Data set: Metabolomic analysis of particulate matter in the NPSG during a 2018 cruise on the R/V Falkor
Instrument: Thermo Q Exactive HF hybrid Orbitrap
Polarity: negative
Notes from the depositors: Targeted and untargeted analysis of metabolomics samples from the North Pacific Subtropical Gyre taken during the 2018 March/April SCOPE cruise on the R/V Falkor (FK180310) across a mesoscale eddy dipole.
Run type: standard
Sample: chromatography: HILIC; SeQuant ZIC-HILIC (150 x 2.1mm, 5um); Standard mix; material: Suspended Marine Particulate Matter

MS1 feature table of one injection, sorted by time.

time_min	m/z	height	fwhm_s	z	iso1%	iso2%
10.96	68.013	8.3e5	6	-	-	-
10.96	134.035	8.0e5	6	-	-	-
10.96	105.045	7.2e5	6	-	-	-
10.96	148.051	7.2e5	6	-	-	-
10.96	136.051	6.9e5	6	-	-	-
10.96	131.035	6.5e5	9	-	-	-
10.96	82.029	6.4e5	4	-	-	-
10.96	122.035	6.2e5	5	-	-	-
10.96	157.051	5.3e5	7	-	-	-
10.96	163.062	5.2e5	6	-	-	-
10.96	82.040	5.1e5	5	-	-	-
10.96	66.009	4.8e5	5	-	-	-
10.96	65.997	4.6e5	6	-	-	-
10.96	150.066	4.6e5	6	-	-	-
10.96	86.024	4.2e5	4	-	-	-
10.96	110.035	4.0e5	6	-	-	-
10.96	177.077	4.0e5	6	-	-	-
10.96	111.055	3.8e5	5	-	-	-
10.96	107.024	3.7e5	5	-	-	-
10.96	125.035	3.5e5	5	-	-	-
10.96	124.051	3.4e5	4	-	-	-
10.96	98.024	3.3e5	5	-	-	-
10.96	93.008	3.3e5	4	-	-	-
10.96	121.040	3.2e5	4	-	-	-
10.96	138.066	2.8e5	4	-	-	-
10.96	198.078	2.6e5	4	-	-	-
10.96	99.019	2.5e5	6	-	-	-
10.96	137.035	2.5e5	6	-	-	-
10.96	116.024	2.2e5	4	-	-	-
10.96	75.008	2.1e5	35	-	-	-
10.96	111.019	1.9e5	9	-	-	-
10.96	152.046	1.9e5	5	-	-	-
10.96	97.040	1.8e5	10	-	-	-
10.96	146.035	1.5e5	11	-	-	-
10.96	74.024	1.4e5	14	-	-	-
10.96	127.050	1.3e5	9	-	-	-
10.96	184.937	1.2e5	12	-	-	-
10.97	84.008	1.3e5	17	-	-	-
10.99	189.077	3.3e5	5	-	-	-
10.99	300.980	2.3e5	8	-	-	-
10.99	185.082	1.6e5	10	-	-	-
10.99	60.974	1.2e5	15	-	-	-
11.00	60.974	1.7e5	8	-	-	-
11.00	109.941	1.6e5	7	-	-	-
11.03	198.956	1.3e5	9	-	-	-
11.05	60.870	6.3e5	25	-	-	-
11.05	233.103	1.2e5	31	-	-	-
11.06	148.961	7.7e5	244	-	-	-
11.06	192.972	3.5e5	44	-	-	-
11.06	256.947	1.3e5	12	-	-	-
11.06	213.073	1.3e5	10	-	-	-
11.08	337.906	6.6e5	249	-	-	-
11.08	99.044	1.9e5	13	-	-	-
11.10	186.025	2.1e5	9	-	-	-
11.13	227.285	1.9e5	23	-	-	-
11.13	124.051	1.9e5	11	-	-	-
11.13	108.019	1.4e5	13	-	-	-
11.13	265.080	1.2e5	9	-	-	-
11.14	214.080	1.6e5	23	-	-	-
11.14	137.035	1.5e5	16	-	-	-
11.16	133.984	7.6e5	246	-	-	-
11.16	540.054	2.8e5	12	-	-	-
11.16	95.024	1.9e5	8	-	-	-
11.16	386.036	1.3e5	17	-	-	-
11.16	203.093	1.3e5	24	-	-	-
11.17	662.103	7.3e5	13	1	30	-
11.17	351.041	6.8e5	17	-	-	-
11.17	61.009	1.8e5	49	-	-	-
11.17	237.124	1.4e5	12	-	-	-
11.19	227.280	1.9e5	39	-	-	-
11.19	60.947	1.9e5	29	-	-	-
11.22	150.959	1.3e5	49	-	-	-
11.23	134.981	8.4e5	126	-	-	-
11.23	91.029	7.2e5	16	-	-	-
11.23	92.024	4.3e5	16	-	-	-
11.23	171.067	4.1e5	10	-	-	-
11.23	150.066	3.4e5	17	-	-	-
11.23	121.040	2.4e5	14	-	-	-
11.23	107.024	2.3e5	16	-	-	-
11.23	347.060	1.8e5	20	-	-	-
11.23	125.035	1.5e5	13	-	-	-
11.25	61.036	1.9e5	35	-	-	-
11.26	61.017	3.4e5	6	-	-	-
11.26	60.978	1.4e5	5	-	-	-
11.28	173.045	3.9e5	59	-	-	-
11.29	120.056	4.7e5	23	-	-	-
11.29	162.067	2.8e5	14	-	-	-
11.29	147.067	2.6e5	16	-	-	-
11.29	221.067	1.8e5	45	-	-	-
11.29	198.078	1.4e5	14	-	-	-
11.29	111.055	1.4e5	5	-	-	-
11.29	61.010	1.2e5	9	-	-	-
11.31	226.054	1.2e5	7	-	-	-
11.32	60.870	5.0e5	9	-	-	-
11.32	61.027	2.6e5	21	-	-	-
11.32	214.048	2.4e5	12	-	-	-
11.32	60.974	1.6e5	22	-	-	-
11.34	88.039	3.0e5	11	-	-	-
11.34	89.023	1.2e5	13	-	-	-
11.35	152.001	5.7e5	11	-	-	-
11.35	191.982	2.1e5	6	-	-	-
11.35	140.018	1.7e5	12	-	-	-
11.37	61.001	8.3e5	14	-	-	-
11.37	84.008	1.2e5	22	-	-	-
11.40	147.067	1.7e5	25	-	-	-
11.40	560.876	1.1e5	5	-	-	-
11.41	146.024	1.4e5	37	-	-	-
11.43	128.034	5.6e5	12	-	-	-
11.43	60.967	4.2e5	5	-	-	-
11.43	189.040	2.2e5	52	-	-	-
11.44	186.025	6.9e5	10	-	-	-
11.46	102.055	5.7e5	11	-	-	-
11.46	150.959	1.5e5	104	-	-	-
11.46	188.023	1.5e5	9	-	-	-
11.49	60.981	4.2e5	8	-	-	-
11.49	60.957	2.3e5	16	-	-	-
11.50	203.056	3.4e5	14	-	-	-
11.50	303.057	1.3e5	12	-	-	-
11.52	161.045	6.8e5	59	-	-	-
11.52	194.996	3.6e5	12	-	-	-
11.52	244.016	1.7e5	5	-	-	-
11.53	135.982	1.6e5	6	-	-	-
11.55	60.870	6.2e5	19	-	-	-
11.57	61.009	1.9e5	38	-	-	-
11.57	233.191	1.5e5	14	-	-	-
11.58	130.040	3.0e5	5	-	-	-
11.58	186.078	1.5e5	17	-	-	-
11.58	146.071	1.5e5	12	-	-	-
11.58	187.061	1.1e5	18	-	-	-
11.60	363.079	2.9e5	13	-	-	-
11.60	136.051	2.8e5	5	-	-	-
11.60	110.035	1.8e5	9	-	-	-
11.61	191.056	2.9e5	76	-	-	-
11.61	124.051	1.6e5	4	-	-	-
11.61	90.009	1.3e5	7	-	-	-
11.61	171.138	1.3e5	52	-	-	-
11.63	375.119	1.8e5	13	-	-	-
11.64	149.962	1.3e5	29	-	-	-
11.66	352.146	2.3e5	14	-	-	-
11.67	61.002	5.6e5	7	-	-	-
11.67	61.017	4.0e5	5	-	-	-
11.67	60.967	3.8e5	5	-	-	-
11.67	61.027	2.8e5	23	-	-	-
11.67	227.282	2.0e5	13	-	-	-
11.70	339.904	3.8e5	68	-	-	-
11.70	172.010	1.7e5	7	-	-	-
11.72	132.029	6.4e5	9	-	-	-
11.72	61.036	1.8e5	15	-	-	-
11.73	213.073	1.5e5	9	-	-	-
11.73	80.916	1.2e5	6	-	-	-
11.73	348.870	1.2e5	7	-	-	-
11.75	185.082	1.4e5	29	-	-	-
11.76	65.013	4.2e5	5	-	-	-
11.76	148.051	3.7e5	11	-	-	-
11.76	210.059	1.4e5	47	-	-	-
11.76	162.067	1.3e5	5	-	-	-
11.78	91.029	6.5e5	5	-	-	-
11.78	60.870	5.0e5	6	-	-	-
11.78	145.051	4.7e5	5	-	-	-
11.78	68.013	4.4e5	11	-	-	-
11.78	105.045	4.1e5	5	-	-	-
11.78	136.051	3.7e5	5	-	-	-
11.78	82.029	3.5e5	5	-	-	-
11.78	92.024	3.4e5	6	-	-	-
11.78	121.051	3.3e5	8	-	-	-
11.78	82.040	3.0e5	5	-	-	-
11.78	60.957	2.8e5	28	-	-	-
11.78	150.066	2.7e5	5	-	-	-
11.78	122.035	2.5e5	4	-	-	-
11.78	65.997	2.5e5	12	-	-	-
11.78	107.024	2.2e5	5	-	-	-
11.78	95.024	1.8e5	14	-	-	-
11.78	138.066	1.6e5	7	-	-	-
11.78	89.023	1.2e5	32	-	-	-
11.79	189.077	1.5e5	17	-	-	-
11.81	215.092	1.3e5	24	-	-	-
11.82	226.054	1.2e5	15	-	-	-
11.82	98.966	1.2e5	22	-	-	-
11.84	137.940	4.9e5	110	-	-	-
11.84	61.027	2.8e5	8	-	-	-
11.85	184.937	1.4e5	30	-	-	-
11.87	267.048	4.7e5	11	-	-	-
11.90	177.040	2.0e5	58	-	-	-
11.91	109.941	1.9e5	66	-	-	-
11.96	121.051	5.1e5	5	-	-	-
11.96	148.051	5.1e5	11	-	-	-
11.96	120.056	4.9e5	7	-	-	-
11.96	105.045	4.6e5	11	-	-	-
11.96	130.040	4.4e5	11	-	-	-
11.96	558.065	4.4e5	12	-	-	-
11.96	171.067	3.9e5	5	-	-	-
11.96	118.040	3.7e5	12	-	-	-
11.96	159.067	3.0e5	10	-	-	-
11.96	147.067	2.9e5	7	-	-	-
11.96	177.077	2.2e5	7	-	-	-
11.96	198.078	1.6e5	8	-	-	-
11.96	210.078	1.4e5	6	-	-	-
11.97	145.051	5.7e5	10	-	-	-
11.97	61.017	4.5e5	10	-	-	-
11.97	134.035	3.3e5	7	-	-	-
